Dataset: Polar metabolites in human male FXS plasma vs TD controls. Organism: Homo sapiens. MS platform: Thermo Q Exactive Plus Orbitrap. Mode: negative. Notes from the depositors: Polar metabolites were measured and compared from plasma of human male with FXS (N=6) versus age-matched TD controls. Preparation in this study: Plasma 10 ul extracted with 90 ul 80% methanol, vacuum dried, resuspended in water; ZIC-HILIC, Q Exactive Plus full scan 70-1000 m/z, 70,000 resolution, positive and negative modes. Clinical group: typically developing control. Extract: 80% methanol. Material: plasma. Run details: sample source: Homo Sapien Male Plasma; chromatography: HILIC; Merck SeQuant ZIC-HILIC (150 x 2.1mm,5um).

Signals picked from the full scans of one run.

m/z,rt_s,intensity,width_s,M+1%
555.342,132,1.6e5,10,-
504.310,132,1.5e5,11,39
488.278,132,1.5e5,13,-
423.252,132,1.2e5,11,-
431.219,132,1.2e5,13,-
492.250,132,1.0e5,10,-
542.346,132,9.8e4,10,-
492.310,132,9.5e4,11,-
311.223,133,8.5e5,10,20
155.107,133,6.9e5,11,-
540.331,133,3.8e5,11,34
468.250,133,3.1e5,10,25
138.030,133,1.6e5,7,-
79.955,133,1.5e5,14,-
226.067,133,1.1e5,10,-
323.223,133,8.6e4,17,-
140.045,133,8.2e4,7,-
407.221,134,2.2e5,9,19
578.310,134,1.4e5,11,30
395.220,134,1.0e5,11,-
188.006,135,5.1e5,10,-
554.311,135,4.3e5,9,24
79.956,135,3.9e5,13,-
542.310,135,1.8e5,10,37
465.250,135,1.5e5,10,36
247.073,135,1.4e5,9,-
381.205,135,1.3e5,13,-
349.239,135,1.3e5,21,-
299.186,135,1.2e5,9,-
343.131,135,1.1e5,7,-
178.061,135,1.1e5,6,-
288.620,135,2.8e5,11,-
240.981,135,9.1e4,9,-
415.226,135,7.4e4,14,-
335.223,135,7.3e4,18,-
233.012,135,6.9e4,11,-
309.207,136,3.8e5,11,21
135.019,136,1.6e5,14,-
156.056,136,1.5e5,7,-
229.108,136,1.5e5,13,-
